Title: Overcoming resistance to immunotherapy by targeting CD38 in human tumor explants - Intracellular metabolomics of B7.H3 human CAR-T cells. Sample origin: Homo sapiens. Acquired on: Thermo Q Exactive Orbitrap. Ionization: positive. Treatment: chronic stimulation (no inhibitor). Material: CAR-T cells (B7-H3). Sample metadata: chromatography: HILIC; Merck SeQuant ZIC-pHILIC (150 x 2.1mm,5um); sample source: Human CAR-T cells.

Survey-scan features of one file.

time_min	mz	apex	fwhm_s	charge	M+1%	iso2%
0.98	187.098	4.0e5	5	-	-	-
0.98	259.130	4.0e5	11	-	-	-
0.98	116.082	3.9e5	5	-	-	-
0.98	192.125	3.8e5	5	-	-	-
0.98	223.119	3.8e5	13	-	-	-
0.98	216.125	3.8e5	5	-	-	-
0.98	84.056	3.8e5	5	-	-	-
0.98	183.125	3.7e5	5	-	-	-
0.98	245.115	3.7e5	6	-	-	-
0.98	178.098	3.6e5	5	-	-	-
0.98	195.124	3.5e5	20	-	-	-
0.98	222.135	3.2e5	7	-	-	-
0.98	158.093	3.1e5	5	-	-	-
0.98	246.135	3.0e5	5	-	-	-
0.98	235.130	2.9e5	12	-	-	-
0.98	214.109	2.8e5	5	-	-	-
0.98	221.104	2.8e5	5	-	-	-
0.98	229.120	2.8e5	12	-	-	-
0.98	196.109	2.7e5	5	-	-	-
0.98	156.114	2.5e5	5	-	-	-
0.98	221.115	2.5e5	7	-	-	-
0.98	196.120	2.5e5	6	-	-	-
0.98	152.093	2.5e5	5	-	-	-
0.98	204.088	2.4e5	5	-	-	-
0.98	248.114	2.3e5	6	-	-	-
0.98	230.104	2.2e5	7	-	-	-
0.98	217.109	2.0e5	7	-	-	-
0.98	174.078	2.0e5	20	-	-	-
1.08	128.118	3.4e5	17	-	-	-
1.10	136.087	1.4e6	14	1	7	-
1.10	111.092	8.0e5	7	-	-	-
1.10	150.103	6.8e5	6	-	-	-
1.10	204.125	3.3e5	5	-	-	-
1.10	244.119	2.5e5	7	-	-	-
1.10	246.135	2.5e5	12	-	-	-
1.10	113.082	2.4e5	5	-	-	-
1.10	199.119	2.1e5	6	-	-	-
1.20	123.067	8.0e5	7	-	-	-
1.20	211.181	4.4e5	76	1	13	-
1.20	124.051	2.9e5	7	-	-	-
1.22	101.071	1.5e6	5	-	-	-
1.22	155.093	9.5e5	6	-	-	-
1.22	167.093	9.3e5	14	-	-	-
1.22	170.093	8.8e5	5	-	-	-
1.22	156.077	8.7e5	5	-	-	-
1.22	141.077	7.9e5	5	-	-	-
1.22	145.097	7.5e5	5	-	-	-
1.22	169.109	7.2e5	6	-	-	-
1.22	102.066	6.7e5	5	-	-	-
1.22	206.104	6.5e5	7	-	-	-
1.22	194.104	6.5e5	6	-	-	-
1.22	208.120	6.4e5	6	-	-	-
1.22	220.120	6.0e5	7	-	-	-
1.22	117.066	5.8e5	5	-	-	-
1.22	142.061	5.4e5	6	-	-	-
1.22	197.104	5.2e5	6	-	-	-
1.22	209.104	5.0e5	6	-	-	-
1.22	184.108	4.7e5	6	-	-	-
1.22	195.088	4.6e5	7	-	-	-
1.22	130.098	4.4e5	5	-	-	-
1.22	116.082	4.4e5	5	-	-	-
1.22	131.082	4.3e5	5	-	-	-
1.22	144.077	4.3e5	5	-	-	-
1.22	158.093	4.2e5	5	-	-	-
1.22	183.088	4.2e5	7	-	-	-
1.22	183.124	3.3e5	12	-	-	-
1.22	89.071	3.3e5	5	-	-	-
1.22	224.115	3.2e5	30	-	-	-
1.22	222.099	3.1e5	28	-	-	-
1.22	171.088	2.7e5	18	-	-	-
1.22	210.099	2.6e5	19	-	-	-
1.22	221.104	2.4e5	7	-	-	-
1.22	182.104	2.4e5	7	-	-	-
1.22	181.072	2.4e5	6	-	-	-
1.22	185.104	2.3e5	7	-	-	-
1.22	207.088	2.2e5	6	-	-	-
1.22	99.067	2.0e5	12	-	-	-
1.26	238.130	2.5e5	34	-	-	-
1.32	154.098	1.3e6	5	-	-	-
1.32	193.109	1.1e6	5	-	-	-
1.32	175.098	1.0e6	5	-	-	-
1.32	123.067	1.0e6	5	-	-	-
1.32	155.093	8.5e5	5	-	-	-
1.32	194.104	8.0e5	5	-	-	-
1.32	220.120	8.0e5	5	-	-	-
1.32	169.109	7.9e5	5	-	-	-
1.32	217.120	7.6e5	5	-	-	-
1.32	202.109	7.4e5	5	-	-	-
1.32	208.120	7.3e5	5	-	-	-
1.32	206.104	6.8e5	5	-	-	-
1.32	170.093	6.7e5	5	-	-	-
1.32	161.083	6.5e5	5	-	-	-
1.32	232.120	6.1e5	5	-	-	-
1.32	191.093	5.7e5	5	-	-	-
1.32	197.104	5.4e5	5	-	-	-
1.32	209.104	4.9e5	5	-	-	-
1.32	218.104	4.9e5	5	-	-	-
1.32	189.114	4.5e5	5	-	-	-
1.32	183.088	4.4e5	5	-	-	-
1.32	234.135	4.0e5	12	-	-	-
1.32	178.098	4.0e5	5	-	-	-
1.32	247.131	3.9e5	6	-	-	-
1.32	236.115	3.9e5	18	-	-	-
1.32	187.098	3.8e5	5	-	-	-
1.32	124.051	3.8e5	5	-	-	-
1.32	211.120	3.6e5	5	-	-	-
1.32	173.083	3.4e5	5	-	-	-
1.32	246.135	3.4e5	6	-	-	-
1.32	214.109	3.4e5	13	-	-	-
1.32	245.115	3.3e5	7	-	-	-
1.32	233.115	3.3e5	6	-	-	-
1.32	222.135	3.2e5	6	-	-	-
1.32	192.088	3.1e5	5	-	-	-
1.32	229.120	3.0e5	6	-	-	-
1.32	244.119	2.8e5	5	-	-	-
1.32	174.078	2.6e5	5	-	-	-
1.32	230.104	2.6e5	12	-	-	-
1.32	241.120	2.5e5	5	-	-	-
1.32	182.104	2.5e5	5	-	-	-
1.32	271.130	2.4e5	34	-	-	-
1.32	196.120	2.3e5	5	-	-	-
1.36	87.092	5.8e5	8	-	-	-
1.36	128.118	5.7e5	7	-	-	-
1.36	86.084	2.8e5	10	-	-	-
1.38	119.082	1.3e6	6	-	-	-
1.38	99.092	2.3e5	8	-	-	-
1.44	179.093	1.4e6	5	-	-	-
1.44	126.103	1.3e6	11	-	-	-
1.44	163.098	1.3e6	11	-	-	-
1.44	123.067	1.0e6	5	-	-	-
1.44	193.109	1.0e6	5	-	-	-
1.44	175.098	1.0e6	5	-	-	-
1.44	217.120	8.7e5	6	-	-	-
1.44	181.109	8.5e5	5	-	-	-
1.44	194.104	8.1e5	5	-	-	-
1.44	220.120	8.1e5	5	-	-	-
1.44	164.093	7.5e5	5	-	-	-
1.44	202.109	7.4e5	5	-	-	-
1.44	208.120	7.0e5	5	-	-	-
1.44	206.104	6.8e5	5	-	-	-
1.44	139.098	6.8e5	5	-	-	-
1.44	168.113	6.4e5	5	-	-	-
1.44	153.114	6.4e5	10	-	-	-
1.44	178.109	6.4e5	5	-	-	-
1.44	148.087	6.2e5	10	-	-	-
1.44	176.093	6.1e5	5	-	-	-
1.44	188.093	5.8e5	10	-	-	-
1.44	205.109	5.7e5	5	-	-	-
1.44	177.114	5.3e5	5	-	-	-
1.44	209.104	5.2e5	5	-	-	-
1.44	197.104	5.1e5	5	-	-	-
1.44	218.104	5.0e5	5	-	-	-
1.44	247.130	4.4e5	7	-	-	-
1.44	124.051	4.4e5	5	-	-	-
1.44	219.099	4.3e5	8	-	-	-
1.44	184.108	4.3e5	5	-	-	-
1.44	204.125	4.2e5	5	-	-	-
1.44	234.135	4.1e5	5	-	-	-
1.44	236.115	4.0e5	5	-	-	-
1.44	192.125	3.9e5	5	-	-	-
1.44	195.124	3.9e5	17	-	-	-
1.44	216.124	3.9e5	5	-	-	-
1.44	183.124	3.9e5	5	-	-	-
1.44	222.135	3.8e5	8	-	-	-
1.44	187.098	3.8e5	5	-	-	-
1.44	233.115	3.8e5	7	-	-	-
1.44	211.119	3.7e5	6	-	-	-
1.44	245.115	3.7e5	6	-	-	-
1.44	229.120	3.6e5	6	-	-	-
1.44	223.119	3.5e5	5	-	-	-
1.44	246.135	3.4e5	5	-	-	-
1.44	250.130	3.4e5	35	-	-	-
1.44	235.131	3.2e5	14	-	-	-
1.44	214.109	3.2e5	6	-	-	-
1.44	244.119	3.1e5	5	-	-	-
1.44	180.113	3.1e5	5	-	-	-
1.44	243.135	3.0e5	14	-	-	-
1.44	261.146	2.9e5	35	-	-	-
1.44	231.136	2.9e5	5	-	-	-
1.44	203.104	2.8e5	22	-	-	-
1.44	241.120	2.8e5	7	-	-	-
1.44	204.088	2.8e5	5	-	-	-
1.44	230.104	2.7e5	7	-	-	-
1.44	221.104	2.6e5	8	-	-	-
1.44	210.099	2.6e5	8	-	-	-
1.44	219.124	2.6e5	6	-	-	-
1.44	248.115	2.5e5	11	-	-	-
1.44	196.109	2.5e5	6	-	-	-
1.44	162.103	2.5e5	6	-	-	-
1.44	217.109	2.3e5	7	-	-	-
1.44	235.119	2.3e5	28	-	-	-
1.44	215.104	2.3e5	7	-	-	-
1.44	205.120	2.3e5	22	-	-	-
1.44	203.093	2.1e5	7	-	-	-
1.44	151.062	2.1e5	7	-	-	-
1.44	166.109	2.0e5	10	-	-	-
1.44	301.141	2.0e5	5	-	-	-
1.54	131.082	3.4e5	4	-	-	-
1.56	116.082	3.1e5	9	-	-	-
1.58	904.592	1.9e6	12	1	51	-
1.58	103.087	1.1e6	8	-	-	-
1.58	812.547	4.5e5	14	1	49	-
1.58	887.565	3.8e5	12	1	65	-
1.58	934.641	3.8e5	7	1	56	-
1.58	902.577	3.7e5	9	-	-	-
1.58	889.579	2.8e5	6	-	-	-
1.58	801.554	2.7e5	7	-	-	-
1.58	840.575	2.5e5	8	-	-	-
1.58	930.609	2.4e5	7	-	-	-
1.58	618.420	2.1e5	8	-	-	-
1.60	627.535	9.2e5	12	1	41	-
1.60	638.338	8.8e5	9	1	40	-
1.60	637.306	8.2e5	9	1	39	-
1.60	680.481	7.8e5	13	1	52	-
1.60	663.455	7.7e5	10	1	53	-
1.60	838.561	6.2e5	12	1	47	-
1.60	790.570	5.6e5	13	1	52	-
1.60	629.551	4.9e5	10	-	-	-
1.60	836.546	3.6e5	13	1	56	-
1.60	531.276	3.0e5	7	-	-	-
1.60	603.536	2.8e5	8	-	-	-
1.60	880.591	2.7e5	10	1	66	-
1.60	788.548	2.4e5	10	-	-	-
1.60	539.524	2.3e5	8	-	-	-
1.60	682.364	2.1e5	6	-	-	-
1.62	748.528	1.4e6	15	1	46	-
1.62	744.591	1.2e6	14	1	51	-
1.62	794.569	6.1e5	15	-	-	-
1.62	796.583	5.0e5	15	1	54	-
1.62	480.158	4.9e5	13	-	-	-
1.62	850.251	4.4e5	12	-	-	-
1.62	621.311	3.8e5	9	-	-	-
1.62	738.544	3.4e5	13	-	-	-
1.62	548.302	2.7e5	9	-	-	-
1.62	830.568	2.6e5	10	-	-	-
1.62	925.272	2.4e5	8	1	91	-
1.62	764.522	2.3e5	7	-	-	-
1.62	864.647	2.2e5	7	-	-	-
1.62	824.616	2.1e5	7	-	-	-
1.63	137.082	1.7e6	5	-	-	-
1.63	371.102	1.7e6	10	1	25	21
1.63	832.586	1.3e6	13	1	61	-
1.63	702.214	1.1e6	9	1	63	47
1.63	554.177	1.1e6	10	1	45	37
1.63	820.622	1.1e6	13	1	52	-
1.63	123.067	1.0e6	7	-	-	-
1.63	818.607	9.9e5	14	1	60	-
1.63	766.536	9.8e5	14	1	43	-
1.63	179.093	9.5e5	6	-	-	-
1.63	175.098	8.8e5	6	-	-	-
1.63	772.585	8.3e5	14	1	45	-
1.63	774.545	8.3e5	12	1	47	-
1.63	776.233	8.1e5	10	3	131	-
1.63	792.554	6.8e5	14	1	46	-
1.63	193.109	6.8e5	13	-	-	-
1.63	722.509	6.5e5	13	1	33	-
1.63	780.553	6.1e5	14	1	62	-
1.63	822.636	5.3e5	13	1	39	-
1.63	777.233	5.2e5	10	3	108	-
1.63	800.617	5.0e5	15	1	42	-
1.63	778.232	4.8e5	9	3	181	-
1.63	779.578	4.2e5	16	-	-	-
1.63	445.121	4.1e5	10	1	44	-
1.63	355.070	3.7e5	8	-	-	-
1.63	764.559	3.7e5	13	1	58	-
1.63	730.539	3.1e5	15	-	-	-
1.63	756.553	3.1e5	17	-	-	-
1.63	610.185	3.0e5	12	-	-	-
1.63	862.631	3.0e5	13	-	-	-
1.63	814.562	2.9e5	10	-	-	-
1.63	684.204	2.4e5	13	-	-	-
1.63	90.066	2.1e5	13	-	-	-
1.63	536.167	2.1e5	8	-	-	-
1.63	785.653	2.0e5	7	-	-	-
1.65	768.554	1.8e6	15	1	49	30
1.65	752.559	1.7e6	16	1	50	20
1.65	297.083	1.6e6	14	-	-	-
1.65	796.620	1.6e6	14	1	52	23
1.65	718.575	1.4e6	15	1	42	18
1.65	814.632	1.4e6	15	1	50	17
1.65	751.547	1.3e6	15	-	-	-
1.65	746.570	1.2e6	15	1	46	20
1.65	774.600	9.1e5	14	1	55	-
1.65	770.604	8.9e5	14	1	48	-
1.65	744.555	8.6e5	14	1	47	-
1.65	463.131	7.5e5	13	-	-	-
1.65	190.072	5.8e5	14	-	-	-
1.65	452.285	5.4e5	13	-	-	-
1.65	716.559	5.0e5	15	1	57	-
1.65	184.074	4.8e5	16	-	-	-
1.65	780.590	4.6e5	13	1	49	-
1.65	538.521	4.5e5	15	-	-	-
1.65	706.540	4.4e5	16	1	52	-
1.65	84.509	4.4e5	15	-	-	-
1.65	851.252	4.3e5	9	1	81	-
1.65	460.294	4.2e5	13	-	-	-
1.65	811.667	4.2e5	17	-	-	-
1.65	464.132	3.9e5	8	-	-	-
1.65	791.575	3.5e5	13	-	-	-
1.65	798.601	3.3e5	14	1	54	-
1.65	380.337	3.3e5	12	-	-	-
1.65	87.400	3.3e5	13	-	-	-
1.65	149.045	3.2e5	12	-	-	-
1.65	84.508	3.1e5	15	-	-	-
1.65	816.590	3.1e5	12	1	59	-
1.65	611.159	3.1e5	13	-	-	-
1.65	248.059	2.7e5	13	-	-	-
1.65	224.063	2.6e5	14	-	-	-
1.65	856.585	2.5e5	7	-	-	-
1.65	779.231	2.5e5	8	-	-	-
1.65	720.555	2.4e5	8	-	-	-
1.65	87.398	2.3e5	14	-	-	-
1.65	660.579	2.3e5	14	-	-	-
1.65	858.599	2.2e5	9	-	-	-
1.65	692.559	2.2e5	12	-	-	-
1.67	806.571	1.7e6	14	1	52	-
1.67	389.112	1.7e6	12	1	30	17
1.67	701.559	9.9e5	16	-	-	-
1.67	772.621	8.9e5	15	1	44	25
1.67	634.453	6.1e5	13	1	35	-
1.67	468.390	5.6e5	13	-	-	-
1.67	504.322	4.6e5	13	-	-	-
1.67	512.417	4.4e5	12	-	-	-
1.67	860.617	3.4e5	12	-	-	-
1.67	298.082	3.1e5	14	-	-	-
1.67	480.316	3.1e5	13	-	-	-
1.67	502.375	3.1e5	14	-	-	-
1.67	600.469	2.9e5	15	-	-	-
1.67	455.335	2.7e5	14	-	-	-
1.67	299.080	2.5e5	9	-	-	-
1.67	730.575	2.4e5	10	-	-	-
1.67	822.600	2.4e5	13	-	-	-
1.67	281.051	2.3e5	15	-	-	-
1.67	644.495	2.3e5	10	-	-	-
1.67	612.187	2.3e5	6	-	-	-
1.67	689.559	2.2e5	16	-	-	-
1.67	729.591	2.2e5	12	-	-	-
1.67	824.652	2.2e5	13	-	-	-
1.67	438.380	2.1e5	15	-	-	-
1.67	662.573	2.0e5	13	-	-	-
1.69	813.685	1.2e6	20	1	50	22
1.69	387.311	1.1e6	13	-	-	-
1.69	686.574	1.0e6	10	1	45	-
1.69	714.606	9.8e5	10	1	45	-
1.69	590.428	5.9e5	12	1	42	-
1.69	424.364	4.8e5	13	-	-	-
1.69	405.322	4.7e5	13	-	-	-
1.69	556.442	3.7e5	14	-	-	-
1.69	322.078	3.6e5	17	-	-	-
1.69	415.342	3.5e5	9	-	-	-
1.69	718.539	3.2e5	13	-	-	-
1.69	795.573	2.9e5	15	-	-	-
1.69	401.342	2.8e5	13	-	-	-
1.69	336.311	2.4e5	8	-	-	-
1.69	713.610	2.3e5	6	-	-	-
1.69	167.056	2.2e5	9	-	-	-
1.71	422.348	1.1e6	15	1	26	-
1.71	355.285	7.3e5	16	1	32	-
1.71	678.480	6.1e5	13	1	35	-
1.71	450.380	5.4e5	12	-	-	-
1.71	313.274	4.7e5	15	-	-	-
1.71	546.401	4.3e5	12	-	-	-
1.71	373.295	4.0e5	12	-	-	-
1.71	331.285	4.0e5	8	-	-	-
1.71	458.348	2.9e5	13	-	-	-
1.71	675.543	2.9e5	21	-	-	-
1.71	742.574	2.8e5	13	-	-	-
1.71	648.629	2.6e5	17	-	-	-
1.71	357.148	2.5e5	8	-	-	-
1.71	335.220	2.5e5	19	-	-	-
1.71	395.277	2.4e5	14	-	-	-
1.71	670.384	2.1e5	8	-	-	-
1.71	394.353	2.1e5	17	-	-	-
1.73	473.265	1.7e6	9	1	24	-
1.73	487.281	1.3e6	5	-	-	-
1.73	360.181	1.1e6	15	-	-	-
1.73	128.082	7.5e5	5	-	-	-
1.73	343.154	7.4e5	12	-	-	-
1.73	421.318	7.0e5	5	-	-	-
1.73	390.322	6.1e5	16	-	-	-
1.73	168.113	5.5e5	5	-	-	-
1.73	448.329	5.4e5	9	-	-	-
1.73	770.503	4.3e5	10	1	48	-
1.73	398.242	3.9e5	14	-	-	-
1.73	449.349	3.7e5	5	-	-	-
1.73	488.302	3.3e5	15	-	-	-
1.73	502.280	3.1e5	15	-	-	-
1.73	798.535	2.6e5	10	-	-	-
1.73	295.227	2.5e5	14	-	-	-
1.73	685.579	2.4e5	6	-	-	-
1.73	482.406	2.4e5	17	-	-	-
1.73	385.347	2.0e5	12	-	-	-
1.75	362.290	1.7e6	13	1	22	-
1.75	427.304	9.1e5	16	1	25	-
1.75	295.118	6.8e5	16	-	-	-
1.75	107.086	5.4e5	16	-	-	-
1.75	457.239	5.2e5	15	-	-	-
1.75	530.289	4.2e5	16	-	-	-
1.75	702.565	3.7e5	13	-	-	-
1.75	388.315	3.0e5	15	-	-	-
